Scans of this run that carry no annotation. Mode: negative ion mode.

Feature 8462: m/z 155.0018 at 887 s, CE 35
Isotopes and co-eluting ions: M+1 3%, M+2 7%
{59.0134, 1000}

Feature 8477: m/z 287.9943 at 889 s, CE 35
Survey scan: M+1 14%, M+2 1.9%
{59.0134, 1000}
{143.9514, 26}
{203.9722, 28}

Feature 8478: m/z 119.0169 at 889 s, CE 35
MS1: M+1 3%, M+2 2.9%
{59.0134, 1000}

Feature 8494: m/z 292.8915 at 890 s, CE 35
{61.9880, 32}
{71.0134, 167}
{96.9596, 153}
{136.0887, 198}
{177.0914, 73}
{192.1148, 173}
{193.1590, 271}
{205.1225, 59}
{214.9133, 54}
{220.1460, 471}
{221.1538, 1000}
{232.9236, 56}
{236.1046, 484}
{249.1854, 68}
{274.8799, 59}

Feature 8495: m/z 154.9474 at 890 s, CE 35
{59.0134, 1000}

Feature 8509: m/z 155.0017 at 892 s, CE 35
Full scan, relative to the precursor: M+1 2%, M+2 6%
{59.0134, 1000}

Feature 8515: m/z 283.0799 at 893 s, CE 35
{54.9586, 144}
{59.0135, 296}
{133.0489, 126}
{139.0760, 125}
{171.9108, 146}
{268.0558, 391}
{283.0792, 1000}

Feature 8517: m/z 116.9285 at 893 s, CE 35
{59.0134, 48}
{60.9747, 26}
{73.0291, 38}
{99.9253, 1000}
{116.9279, 593}

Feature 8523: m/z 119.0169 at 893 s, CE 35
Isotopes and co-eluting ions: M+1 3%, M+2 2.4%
{59.0134, 1000}

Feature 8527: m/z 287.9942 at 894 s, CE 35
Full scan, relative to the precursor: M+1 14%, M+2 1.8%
{59.0134, 1000}
{143.9513, 32}
{203.9722, 29}

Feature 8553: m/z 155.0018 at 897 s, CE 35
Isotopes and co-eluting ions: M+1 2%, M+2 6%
{59.0134, 1000}

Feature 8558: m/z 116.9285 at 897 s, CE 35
{59.0134, 56}
{60.9747, 27}
{73.0291, 31}
{99.9252, 1000}
{116.9279, 586}

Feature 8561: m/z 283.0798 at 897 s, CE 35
{59.0136, 216}
{71.8866, 117}
{80.9649, 140}
{210.0509, 123}
{268.0557, 394}
{283.0792, 1000}

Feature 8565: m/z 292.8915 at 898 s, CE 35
{59.0135, 23}
{61.9879, 46}
{71.0134, 173}
{79.9570, 32}
{96.9596, 170}
{98.0244, 21}
{136.0887, 255}
{164.0831, 29}
{177.0914, 81}
{192.1149, 181}
{193.1590, 302}
{205.1227, 49}
{214.9133, 45}
{220.1459, 530}
{221.1538, 1000}
{232.9242, 34}
{236.1045, 523}
{249.1851, 74}
{274.8798, 38}

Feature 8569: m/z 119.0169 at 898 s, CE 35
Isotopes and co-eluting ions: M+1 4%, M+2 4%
{59.0134, 1000}

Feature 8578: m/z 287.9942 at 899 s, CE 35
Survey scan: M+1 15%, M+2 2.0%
{59.0134, 1000}
{143.9513, 30}
{203.9722, 29}

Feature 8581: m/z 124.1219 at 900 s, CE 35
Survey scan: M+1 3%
{41.9981, 195}
{46.0000, 50}
{66.0345, 144}
{94.0293, 127}
{124.1213, 1000}

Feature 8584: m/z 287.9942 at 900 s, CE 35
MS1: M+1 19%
{49.0143, 30}
{59.0134, 1000}
{60.0169, 66}
{135.1410, 27}
{215.0644, 28}

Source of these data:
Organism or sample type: Homo sapiens
MS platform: Thermo Orbitrap Fusion Lumos Tribrid
Sample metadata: clinical group: leukemia, long-term responder to CD19 CAR T therapy; method: HILIC negative; time: day 28 after CAR T infusion; treatment: CD19 CAR T cell therapy; material: bone marrow serum; outcome: Long-term responders
Project: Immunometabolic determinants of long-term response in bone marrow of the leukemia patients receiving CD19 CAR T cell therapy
